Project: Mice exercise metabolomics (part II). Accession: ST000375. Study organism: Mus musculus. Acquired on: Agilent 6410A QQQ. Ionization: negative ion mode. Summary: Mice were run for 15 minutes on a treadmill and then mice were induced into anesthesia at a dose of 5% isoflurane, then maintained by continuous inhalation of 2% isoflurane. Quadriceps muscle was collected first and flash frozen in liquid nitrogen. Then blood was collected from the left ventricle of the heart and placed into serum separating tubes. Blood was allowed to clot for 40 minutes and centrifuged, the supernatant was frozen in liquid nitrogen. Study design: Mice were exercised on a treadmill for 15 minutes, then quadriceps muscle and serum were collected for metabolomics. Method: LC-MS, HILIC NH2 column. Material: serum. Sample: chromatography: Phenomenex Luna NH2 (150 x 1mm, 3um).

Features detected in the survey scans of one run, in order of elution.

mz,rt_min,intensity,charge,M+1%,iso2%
276.935,31.64,7.3e2,-,-,-
250.045,31.64,7.3e2,-,-,-
157.126,31.66,2.7e3,-,-,-
330.976,31.66,9.4e2,-,-,-
209.937,31.68,1.4e3,-,-,-
257.928,31.68,1.1e3,-,-,-
209.071,31.68,1.1e3,-,-,-
134.900,31.69,1.7e3,-,-,-
327.025,31.69,7.3e2,-,-,-
329.097,31.71,7.3e2,-,-,-
285.104,31.74,2.4e3,-,-,-
195.814,31.74,1.8e3,-,-,-
234.928,31.76,1.8e3,-,-,-
287.911,31.76,1.1e3,-,-,-
174.956,31.76,7.5e2,-,-,-
336.902,31.78,2.3e3,-,-,-
325.022,31.78,1.5e3,-,-,-
193.060,31.78,1.3e3,-,-,-
174.960,31.78,1.2e3,-,-,-
230.991,31.78,1.0e3,-,-,-
312.911,31.79,2.5e3,-,-,-
130.996,31.79,9.4e2,-,-,-
194.908,31.81,2.0e3,-,-,-
274.053,31.81,1.1e3,-,-,-
330.979,31.81,7.7e2,-,-,-
190.018,31.81,7.5e2,-,-,-
339.036,31.83,1.2e3,-,-,-
208.075,31.84,2.0e3,-,-,-
193.055,31.84,1.7e3,-,-,-
332.916,31.84,8.2e2,-,-,-
356.996,31.84,7.8e2,-,-,-
259.922,31.84,7.5e2,-,-,-
265.150,31.86,1.3e3,-,-,-
180.995,31.86,8.7e2,-,-,-
280.984,31.86,8.1e2,-,-,-
330.083,31.86,7.6e2,-,-,-
171.142,31.91,1.9e3,-,-,-
855.978,31.91,7.8e2,-,-,-
174.955,31.91,7.5e2,-,-,-
115.079,31.94,1.8e3,-,-,-
